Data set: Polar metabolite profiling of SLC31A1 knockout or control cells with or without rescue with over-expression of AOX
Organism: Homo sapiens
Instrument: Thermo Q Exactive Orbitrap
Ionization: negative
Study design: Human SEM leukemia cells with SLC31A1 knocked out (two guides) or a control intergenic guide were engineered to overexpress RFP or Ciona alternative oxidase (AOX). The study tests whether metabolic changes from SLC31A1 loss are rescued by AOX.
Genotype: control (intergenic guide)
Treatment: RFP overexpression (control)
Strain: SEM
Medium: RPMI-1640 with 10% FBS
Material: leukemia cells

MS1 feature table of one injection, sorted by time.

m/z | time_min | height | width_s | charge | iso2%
143.035 | 11.33 | 1.0e5 | 51 | - | -
273.062 | 11.33 | 9.1e4 | 19 | - | -
497.059 | 11.33 | 8.5e4 | 10 | - | -
129.031 | 11.33 | 7.9e4 | 8 | - | -
150.002 | 11.33 | 7.9e4 | 6 | - | -
484.064 | 11.33 | 7.4e4 | 9 | - | -
101.061 | 11.33 | 7.4e4 | 6 | - | -
336.026 | 11.33 | 6.6e4 | 11 | - | -
485.060 | 11.35 | 3.1e5 | 10 | 1 | 6
87.009 | 11.35 | 9.6e5 | 11 | - | -
100.988 | 11.35 | 6.8e5 | 8 | - | -
426.042 | 11.35 | 4.0e5 | 10 | - | -
399.058 | 11.35 | 1.3e5 | 15 | - | -
185.112 | 11.35 | 9.2e4 | 6 | - | -
170.995 | 11.35 | 6.9e4 | 9 | - | -
301.021 | 11.37 | 2.3e5 | 15 | - | -
409.100 | 11.38 | 1.3e6 | 25 | - | -
381.049 | 11.38 | 8.3e5 | 20 | 1 | -
88.985 | 11.38 | 2.6e5 | 5 | - | -
380.052 | 11.38 | 2.3e5 | 14 | - | -
165.048 | 11.38 | 2.1e5 | 18 | - | -
209.041 | 11.38 | 1.2e5 | 6 | - | -
118.030 | 11.38 | 7.6e4 | 12 | - | -
117.991 | 11.38 | 7.4e4 | 6 | - | -
168.984 | 11.38 | 7.4e4 | 11 | - | -
362.085 | 11.40 | 3.4e5 | 15 | - | -
304.996 | 11.40 | 6.9e5 | 11 | 1 | -
426.058 | 11.40 | 5.7e5 | 13 | - | -
108.004 | 11.40 | 3.4e5 | 55 | - | -
88.966 | 11.40 | 2.2e5 | 6 | - | -
233.011 | 11.40 | 2.2e5 | 11 | - | -
304.000 | 11.40 | 1.9e5 | 8 | - | -
336.058 | 11.40 | 1.9e5 | 26 | - | -
261.006 | 11.40 | 1.7e5 | 9 | - | -
443.014 | 11.40 | 1.7e5 | 11 | 1 | -
365.018 | 11.40 | 1.4e5 | 12 | - | -
161.027 | 11.40 | 1.1e5 | 12 | - | -
153.946 | 11.40 | 8.9e4 | 41 | - | -
114.056 | 11.40 | 8.4e4 | 15 | - | -
408.059 | 11.40 | 8.3e4 | 35 | - | -
